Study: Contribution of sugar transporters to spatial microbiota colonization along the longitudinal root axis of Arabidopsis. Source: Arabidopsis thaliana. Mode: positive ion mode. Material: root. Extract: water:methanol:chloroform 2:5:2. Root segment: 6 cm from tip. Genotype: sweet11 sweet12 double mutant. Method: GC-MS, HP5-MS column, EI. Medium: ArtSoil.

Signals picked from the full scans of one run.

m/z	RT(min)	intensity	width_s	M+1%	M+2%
293.1	14.90	4.8e3	2	-	-
210.1	14.90	4.8e3	2	25	23
294.1	14.90	2.3e3	2	-	-
324.1	14.90	3.6e3	1	25	12
323.1	14.90	2.3e3	2	-	-
279.1	14.90	2.2e3	2	-	-
101.0	14.90	4.2e3	3	-	-
245.1	14.90	3.4e3	2	-	-
102.1	14.90	3.1e3	3	-	-
232.0	14.90	2.6e3	3	-	-
83.1	14.90	2.3e3	2	-	-
189.1	14.91	1.9e4	2	-	-
233.1	14.91	1.2e4	2	-	-
89.0	14.91	1.1e4	2	13	-
277.1	14.91	9.9e3	2	-	-
291.1	14.91	9.7e3	2	31	-
191.1	14.91	8.9e3	2	24	17
235.1	14.91	6.9e3	2	24	14
163.0	14.91	4.8e3	2	21	-
143.0	14.91	4.7e3	3	-	-
177.0	14.91	4.1e3	2	-	-
234.1	14.91	3.9e3	2	-	-
214.0	14.91	3.9e3	2	-	-
278.1	14.91	3.7e3	2	-	-
274.1	14.91	3.4e3	2	-	-
172.1	14.91	3.3e3	2	-	-
186.0	14.91	3.2e3	2	-	-
306.1	14.91	3.2e3	2	-	-
243.1	14.91	2.9e3	4	-	-
244.1	14.91	2.6e3	2	-	-
169.0	14.91	2.5e3	3	-	-
173.0	14.91	2.5e3	3	-	-
247.0	14.91	2.1e3	2	-	-
307.1	14.91	1.1e4	2	34	20
305.1	14.91	8.6e3	2	-	-
201.1	14.91	7.6e3	2	-	-
230.1	14.91	6.6e3	2	-	-
221.1	14.91	5.4e3	3	-	-
190.0	14.91	5.2e3	2	-	-
231.0	14.91	5.1e3	2	-	-
